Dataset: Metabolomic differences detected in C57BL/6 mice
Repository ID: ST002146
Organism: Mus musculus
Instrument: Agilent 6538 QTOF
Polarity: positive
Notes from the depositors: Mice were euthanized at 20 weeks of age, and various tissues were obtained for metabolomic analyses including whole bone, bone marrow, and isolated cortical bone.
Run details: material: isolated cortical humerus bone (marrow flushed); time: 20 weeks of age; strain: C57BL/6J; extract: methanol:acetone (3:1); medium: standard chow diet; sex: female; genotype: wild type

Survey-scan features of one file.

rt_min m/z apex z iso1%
8.77 116.069 1.7e3 - -
8.77 285.271 1.4e3 - -
8.79 282.897 2.6e3 - -
8.79 150.933 1.7e3 - -
8.79 557.636 1.7e3 - -
8.79 163.886 1.3e3 - -
8.81 111.943 4.2e3 - -
8.81 149.935 1.9e3 - -
8.81 288.865 1.8e3 - -
8.84 112.954 5.2e3 - -
8.84 116.917 2.5e3 - -
8.84 181.897 1.4e3 - -
8.86 278.834 3.2e3 - -
8.86 117.953 1.4e3 - -
8.88 129.917 1.8e3 - -
8.88 413.261 1.7e3 - -
8.88 242.862 1.4e3 - -
8.90 217.097 3.3e3 - -
8.90 139.100 2.5e3 - -
8.90 226.896 2.0e3 - -
8.90 321.822 1.7e3 - -
8.90 126.093 1.5e3 - -
8.93 189.920 1.5e3 - -
8.95 197.891 2.5e3 - -
8.95 305.154 2.2e3 - -
8.95 273.822 1.4e3 - -
8.97 193.923 4.2e3 - -
8.97 133.072 1.3e3 - -
8.99 160.982 8.0e3 - -
9.02 192.883 2.0e3 - -
9.02 301.134 1.3e3 - -
9.04 304.832 3.8e3 - -
9.06 217.103 4.0e3 - -
9.06 110.941 3.7e3 - -
9.06 117.957 1.8e3 - -
9.06 126.089 1.6e3 - -
9.11 161.101 1.7e3 - -
9.13 193.928 4.5e3 - -
9.13 252.832 2.3e3 - -
9.15 282.902 2.1e3 - -
9.15 138.932 2.1e3 - -
9.15 240.883 1.8e3 - -
9.18 193.923 4.9e3 - -
9.18 130.084 2.2e3 - -
9.18 132.075 1.7e3 - -
9.20 181.892 1.5e3 - -
9.20 1221.975 1.4e3 - -
9.22 111.940 4.2e3 - -
9.22 221.015 3.9e3 - -
9.22 198.125 1.8e3 - -
9.22 179.909 1.7e3 - -
9.24 135.919 5.8e3 - -
9.24 342.058 2.8e3 - -
9.24 151.126 1.3e3 - -
9.27 184.070 5.7e3 - -
9.27 213.881 1.4e3 - -
9.29 350.835 1.6e3 - -
9.29 422.832 1.3e3 - -
9.31 184.883 4.2e3 - -
9.31 292.869 3.2e3 - -
9.31 252.832 1.9e3 - -
9.31 370.824 1.5e3 - -
9.31 114.088 1.3e3 - -
9.34 289.155 1.3e3 - -
9.36 123.962 5.5e3 - -
9.36 126.961 5.0e3 - -
9.36 102.951 3.9e3 - -
9.36 221.874 1.5e3 - -
9.38 137.106 6.0e3 - -
9.38 288.865 1.7e3 - -
9.40 217.097 3.6e3 - -
9.40 294.830 1.7e3 - -
9.40 183.881 1.6e3 - -
9.40 240.883 1.5e3 - -
9.43 370.831 1.9e3 - -
9.43 324.836 1.5e3 - -
9.45 334.841 1.7e3 - -
9.45 189.134 1.6e3 - -
9.45 616.338 1.5e3 - -
9.47 310.800 2.5e3 - -
9.49 102.127 3.6e3 - -
9.49 154.899 2.0e3 - -
9.49 221.879 1.4e3 - -
9.49 159.965 1.3e3 - -
9.52 226.896 1.9e3 - -
9.52 168.896 1.7e3 - -
9.52 240.888 1.7e3 - -
9.52 181.897 1.4e3 - -
9.54 190.846 2.6e3 - -
9.54 320.806 2.1e3 - -
9.54 215.119 1.9e3 - -
9.56 356.801 1.3e3 - -
9.58 217.103 4.2e3 - -
9.58 222.843 1.8e3 - -
9.61 126.961 4.4e3 - -
9.61 282.856 2.2e3 - -
9.61 175.118 1.8e3 - -
9.61 172.861 1.3e3 - -
9.63 278.828 2.9e3 - -
9.63 300.862 1.8e3 - -
